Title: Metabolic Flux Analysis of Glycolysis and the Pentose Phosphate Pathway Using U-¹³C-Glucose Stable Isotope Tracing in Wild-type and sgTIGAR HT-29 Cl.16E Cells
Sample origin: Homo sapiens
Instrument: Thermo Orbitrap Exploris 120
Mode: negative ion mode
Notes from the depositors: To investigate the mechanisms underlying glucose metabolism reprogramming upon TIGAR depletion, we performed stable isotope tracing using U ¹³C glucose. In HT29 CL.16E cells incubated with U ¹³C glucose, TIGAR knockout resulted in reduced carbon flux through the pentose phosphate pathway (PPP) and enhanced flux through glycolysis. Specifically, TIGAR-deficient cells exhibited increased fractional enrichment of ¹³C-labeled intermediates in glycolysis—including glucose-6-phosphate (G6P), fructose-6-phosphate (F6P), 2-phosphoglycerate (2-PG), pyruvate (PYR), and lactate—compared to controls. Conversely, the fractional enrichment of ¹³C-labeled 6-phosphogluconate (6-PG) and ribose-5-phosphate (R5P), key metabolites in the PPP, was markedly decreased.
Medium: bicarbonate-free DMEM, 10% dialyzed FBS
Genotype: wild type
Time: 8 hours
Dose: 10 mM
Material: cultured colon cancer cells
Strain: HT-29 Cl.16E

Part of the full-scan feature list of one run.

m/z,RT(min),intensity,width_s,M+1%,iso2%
260.9391,5.72,6.2e5,4,-,-
177.9402,5.72,5.5e5,4,-,-
804.7897,5.72,3.8e5,4,-,-
128.0354,5.72,3.4e5,25,-,-
420.8681,5.72,3.1e5,4,-,-
114.0188,5.72,2.8e5,3,-,-
532.8285,5.72,2.6e5,5,-,-
279.9491,5.72,2.3e5,4,-,-
254.9133,5.72,9.8e5,3,-,-
630.8181,5.72,7.1e5,7,-,-
510.8590,5.72,6.0e5,5,-,-
434.8518,5.72,2.9e5,8,-,-
452.8018,5.72,2.4e5,3,-,-
826.7718,5.73,3.3e5,5,-,-
581.8293,5.73,2.7e5,2,-,-
676.7455,5.73,2.5e5,5,-,-
237.9023,5.73,2.1e5,2,-,-
532.8410,5.73,1.2e6,7,-,-
174.9469,5.73,1.1e6,5,-,-
634.7447,5.73,1.9e5,3,-,-
668.8156,5.73,1.8e5,2,-,-
766.1074,5.73,1.8e5,2,-,-
176.9319,5.74,6.1e5,1,-,-
428.8561,5.74,2.5e5,5,-,-
774.7225,5.74,2.2e5,5,-,-
191.0197,5.74,1.8e6,5,-,-
728.7953,5.74,5.1e5,6,-,-
188.9533,5.74,2.7e5,3,-,-
74.0248,5.74,2.3e5,8,-,-
413.8706,5.74,2.0e5,4,-,-
336.8874,5.74,1.7e6,8,-,-
194.9004,5.74,7.1e5,7,-,-
195.0331,5.74,5.0e5,6,-,-
631.7996,5.74,2.0e5,2,-,-
234.0287,5.75,8.9e5,2,-,-
196.0365,5.75,5.1e5,4,-,-
112.0122,5.75,3.1e5,4,-,-
750.7772,5.75,4.8e5,5,-,-
540.0539,5.75,3.9e5,2,-,-
679.8058,5.75,1.9e5,4,-,-
216.9846,5.75,1.9e5,5,-,-
848.7537,5.76,2.3e5,5,-,-
152.9863,5.76,7.4e5,2,-,-
136.0243,5.76,4.2e5,1,-,-
135.0209,5.76,4.1e5,2,-,-
265.1479,5.76,3.7e5,5,-,-
545.0707,5.76,2.9e5,2,-,-
352.8612,5.76,2.8e5,6,-,-
548.8155,5.77,2.1e5,4,-,-
629.1936,5.77,1.9e6,2,33,37
301.1251,5.77,1.3e6,2,-,-
616.1500,5.77,1.2e6,2,21,-
201.0254,5.77,1.1e6,1,-,-
621.1667,5.77,1.0e6,2,-,-
622.1702,5.77,9.3e5,2,-,-
293.0983,5.77,6.2e5,2,-,-
620.1634,5.77,4.3e5,2,-,-
628.1902,5.77,4.2e5,2,-,-
299.1183,5.77,3.9e5,2,-,-
327.0613,5.77,2.8e5,2,31,-
113.0155,5.77,2.8e5,7,-,-
88.0404,5.77,2.3e5,12,-,-
298.9893,5.77,1.8e5,4,-,-
96.9602,5.78,1.9e6,2,-,-
613.1398,5.78,1.6e6,2,20,10
391.0751,5.78,1.4e6,2,12,-
618.1566,5.78,1.0e6,2,38,-
137.0276,5.78,9.6e5,1,-,-
397.0951,5.78,8.9e5,2,38,-
290.0882,5.78,8.7e5,2,13,-
623.1736,5.78,6.4e5,2,-,-
627.1869,5.78,5.3e5,2,-,-
322.0445,5.78,2.9e5,2,-,-
117.0104,5.78,1.1e6,1,-,-
450.8381,5.78,3.3e5,7,-,-
592.8194,5.78,2.2e5,2,-,-
119.0171,5.78,9.3e5,1,-,-
92.0345,5.78,2.5e5,9,-,-
174.9884,5.78,2.4e5,10,-,-
433.1060,5.78,2.2e5,2,-,-
318.8768,5.79,7.2e5,9,-,-
652.8004,5.79,7.1e5,4,-,-
674.7825,5.79,3.8e5,3,-,-
296.9825,5.79,2.4e5,3,-,-
570.7971,5.79,2.2e5,5,-,-
472.8200,5.79,1.8e5,4,-,-
554.8229,5.79,8.7e5,6,-,-
456.8461,5.79,7.5e5,4,-,-
576.8051,5.79,4.5e5,2,-,-
238.9770,5.79,3.7e5,2,-,-
772.7600,5.79,3.1e5,4,-,-
870.7360,5.79,2.3e5,4,-,-
241.9871,5.79,2.1e5,2,-,-
668.7736,5.79,2.1e5,5,-,-
794.7408,5.79,1.9e5,2,-,-
696.7638,5.79,1.8e5,2,-,-
279.0351,5.80,1.2e6,2,-,-
72.0172,5.80,6.7e5,1,-,-
281.0418,5.80,6.5e5,2,-,-
91.0505,5.80,4.1e5,30,-,-
276.0320,5.80,3.6e5,2,-,-
278.0317,5.80,1.6e6,2,-,-
277.0283,5.80,1.4e6,2,-,-
275.0216,5.80,1.3e6,2,24,-
73.0206,5.80,1.3e6,2,-,-
280.0384,5.80,8.7e5,2,-,-
277.0353,5.80,4.2e5,2,-,-
92.0345,5.80,4.1e5,7,-,-
91.0311,5.80,4.0e5,4,-,-
331.9478,5.80,3.9e5,2,-,-
334.9580,5.80,3.6e5,2,-,-
282.0451,5.80,3.4e5,2,-,-
247.0320,5.80,3.3e5,2,-,-
333.9545,5.80,3.2e5,2,-,-
274.0253,5.80,3.1e5,2,-,-
278.0387,5.80,2.8e5,2,-,-
90.0278,5.80,2.5e5,4,-,-
279.0421,5.80,2.3e5,2,-,-
335.9614,5.80,2.2e5,2,-,-
141.0169,5.81,1.6e6,4,-,-
696.0435,5.81,1.3e6,2,39,49
408.0117,5.81,1.1e6,2,31,-
74.0239,5.81,9.6e5,4,-,-
89.0244,5.81,9.4e5,2,-,-
691.0267,5.81,6.4e5,2,21,-
72.9931,5.81,6.1e5,7,-,-
402.9949,5.81,6.0e5,2,-,-
410.0184,5.81,5.8e5,2,-,-
411.0218,5.81,2.7e5,2,-,-
816.0031,5.81,2.6e5,1,-,-
713.0082,5.81,2.1e5,2,-,-
89.0154,5.81,2.1e5,2,-,-
598.0665,5.81,7.4e5,2,42,-
718.0254,5.81,3.0e5,2,59,50
601.0765,5.81,2.6e5,2,-,-
72.0172,5.82,8.1e5,5,-,-
565.0478,5.82,6.8e5,2,18,-
593.0497,5.82,4.2e5,2,-,-
550.9977,5.82,3.9e5,2,-,-
600.0733,5.82,3.9e5,2,-,-
545.9810,5.82,2.9e5,2,-,-
547.9229,5.82,2.3e5,1,-,-
241.0119,5.82,9.3e5,2,9,-
809.1023,5.82,4.0e5,1,38,45
448.0040,5.82,3.2e5,2,-,-
427.9641,5.82,2.5e5,2,-,-
120.9808,5.83,8.2e5,1,-,-
430.0355,5.83,5.7e5,2,-,-
74.9998,5.83,4.4e5,6,-,-
664.0565,5.83,3.6e5,1,35,-
453.0209,5.83,3.4e5,1,-,-
639.0002,5.83,3.3e5,1,-,-
659.0393,5.83,3.0e5,1,-,-
513.0295,5.83,2.9e5,2,-,-
508.0128,5.83,2.2e5,2,30,-
454.0243,5.83,1.8e5,2,-,-
193.0264,5.83,1.7e6,1,-,-
192.0179,5.83,1.6e6,1,-,-
637.0578,5.83,3.3e5,2,-,-
642.0749,5.83,3.2e5,2,47,35
429.0320,5.83,3.1e5,3,-,-
850.0356,5.83,2.2e5,1,-,-
514.0320,5.83,1.8e5,2,-,-
71.0139,5.83,1.9e6,3,-,-
192.0225,5.83,3.1e5,2,-,-
387.9717,5.83,2.2e5,3,-,-
87.0087,5.84,4.4e5,7,-,-
150.9707,5.84,3.9e5,2,-,-
403.0537,5.84,3.7e5,2,-,-
80.9633,5.84,2.9e5,3,-,-
102.9703,5.84,2.5e5,2,-,-
274.0085,5.84,2.3e5,2,-,-
382.0505,5.84,2.0e5,2,32,-
158.9254,5.84,1.3e6,2,-,-
443.0462,5.84,1.1e6,3,8,-
311.9768,5.84,7.9e5,3,-,-
730.0770,5.84,7.1e5,2,23,-
941.1125,5.84,4.6e5,2,19,-
271.9843,5.84,3.9e5,2,-,-
523.0126,5.84,3.8e5,2,-,-
200.9472,5.84,3.8e5,2,-,-
614.0893,5.84,3.5e5,2,-,-
760.0913,5.84,2.3e5,2,-,-
203.0230,5.84,2.2e5,8,-,-
825.1253,5.84,2.1e5,2,-,-
70.2337,5.84,2.1e5,2,-,-
211.0256,5.84,2.1e5,2,-,-
1008.6320,5.84,1.9e5,2,-,-
952.1032,5.84,1.9e5,2,-,-
712.0665,5.84,1.8e5,2,-,-
232.0105,5.85,1.7e6,3,6,-
111.0088,5.85,1.4e6,2,-,-
501.0307,5.85,1.4e6,2,10,-
865.1181,5.85,1.1e6,2,20,6
519.0412,5.85,1.1e6,3,12,-
195.0331,5.85,9.2e5,2,-,-
308.0055,5.85,7.6e5,3,-,-
197.0398,5.85,3.9e5,3,-,-
959.6441,5.85,2.6e5,1,-,-
948.6534,5.85,2.1e5,1,-,-
